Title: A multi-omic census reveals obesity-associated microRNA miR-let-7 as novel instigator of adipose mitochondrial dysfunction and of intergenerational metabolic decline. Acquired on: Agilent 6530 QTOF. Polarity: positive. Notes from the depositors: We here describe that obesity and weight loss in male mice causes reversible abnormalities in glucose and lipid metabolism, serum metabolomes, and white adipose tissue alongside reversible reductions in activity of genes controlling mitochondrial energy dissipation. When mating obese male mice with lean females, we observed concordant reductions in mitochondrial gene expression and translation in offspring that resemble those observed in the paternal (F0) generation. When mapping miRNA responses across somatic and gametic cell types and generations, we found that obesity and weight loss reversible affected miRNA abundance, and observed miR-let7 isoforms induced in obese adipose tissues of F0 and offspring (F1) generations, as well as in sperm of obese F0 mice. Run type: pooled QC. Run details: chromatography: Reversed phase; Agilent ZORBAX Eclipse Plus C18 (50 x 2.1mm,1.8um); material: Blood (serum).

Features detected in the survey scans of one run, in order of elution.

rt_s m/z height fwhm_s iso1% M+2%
576 152.037 7.7e2 7 - -
576 289.890 2.7e3 6 - -
576 214.917 1.7e3 3 - -
576 419.841 9.4e2 4 - -
577 248.864 8.8e2 4 - -
577 285.900 9.1e2 1 - -
577 61.008 4.3e3 6 - -
577 178.120 7.4e2 4 - -
578 271.916 4.2e3 6 - -
578 140.962 3.0e3 10 - -
578 298.879 7.2e2 4 - -
578 230.891 2.6e3 6 - -
578 181.988 1.8e3 8 - -
578 87.510 9.0e2 4 - -
578 286.894 8.4e2 10 - -
579 100.931 8.7e2 3 - -
579 140.066 7.0e2 7 - -
579 417.844 9.5e2 8 - -
579 153.953 8.9e2 3 - -
579 133.972 1.3e3 10 - -
580 149.952 1.5e3 9 - -
580 297.882 7.3e2 4 - -
581 110.017 2.9e3 5 - -
581 200.995 1.2e3 9 - -
581 376.822 7.5e2 9 - -
581 288.896 1.8e3 7 - -
581 151.949 9.1e2 6 - -
581 943.986 7.7e2 3 - -
582 109.946 2.1e3 16 - -
582 89.009 1.0e3 9 - -
582 95.971 9.9e2 3 - -
582 142.962 3.5e3 17 - -
582 190.979 1.1e3 8 - -
582 363.791 8.0e2 6 - -
582 285.895 1.8e3 9 - -
583 56.943 1.8e3 15 - -
583 318.793 9.6e2 7 - -
583 127.457 9.0e2 16 - -
583 89.610 8.5e2 16 - -
583 246.863 4.1e3 7 - -
583 180.990 2.7e3 15 - -
583 328.916 1.7e3 7 - -
583 123.966 7.9e2 8 - -
583 247.870 7.5e2 2 - -
584 137.966 7.8e2 13 - -
584 100.934 1.3e3 8 - -
584 156.971 7.8e2 5 - -
585 68.994 3.2e3 19 - -
585 299.911 8.3e2 2 - -
585 139.964 4.1e3 17 - -
585 121.140 1.5e3 9 - -
586 133.926 3.1e3 3 - -
586 279.858 1.3e3 3 - -
586 121.168 9.7e2 5 - -
586 277.863 2.4e3 4 - -
586 308.858 1.4e3 2 - -
586 170.962 1.0e3 3 - -
586 129.935 7.0e2 3 - -
586 277.859 2.3e3 3 - -
586 173.957 1.8e3 3 - -
586 318.887 1.8e3 4 - -
586 90.903 1.4e3 2 - -
586 59.061 8.0e2 2 - -
586 118.909 7.9e2 3 - -
586 91.007 7.4e2 6 - -
587 133.928 3.0e3 4 - -
587 294.864 7.3e2 4 - -
588 108.961 2.1e3 16 - -
588 258.888 1.6e3 12 - -
588 201.977 1.5e3 2 - -
588 299.913 1.0e3 4 - -
588 117.934 7.7e2 5 - -
588 282.911 1.6e3 3 - -
588 299.909 9.9e2 3 - -
588 145.968 8.5e2 8 - -
588 124.964 8.1e2 7 - -
589 241.883 2.2e3 3 - -
589 142.053 2.2e3 10 - -
589 186.974 1.9e3 10 - -
589 178.989 8.4e2 5 - -
589 151.034 9.8e2 7 - -
590 88.510 2.2e3 18 - -
590 113.963 2.1e3 20 - -
590 183.094 1.5e3 4 - -
590 102.015 9.1e2 3 - -
590 328.914 1.2e3 5 - -
590 140.966 1.1e3 4 - -
591 117.936 8.2e2 3 - -
591 286.894 7.3e2 3 - -
591 167.011 1.9e3 3 - -
591 121.169 9.8e2 3 - -
592 147.975 7.3e2 8 - -
592 199.983 1.8e3 7 - -
592 285.895 1.0e3 5 - -
592 95.952 9.5e2 6 - -
593 271.919 1.3e3 4 - -
593 100.934 1.1e3 4 - -
594 200.992 7.3e2 2 - -
595 106.088 1.0e3 5 - -
595 186.970 1.6e3 8 - -
595 121.168 1.3e3 2 - -
596 147.971 7.1e2 3 - -
597 271.915 1.1e3 2 - -
598 101.077 1.4e3 2 - -
600 236.938 7.7e2 7 - -
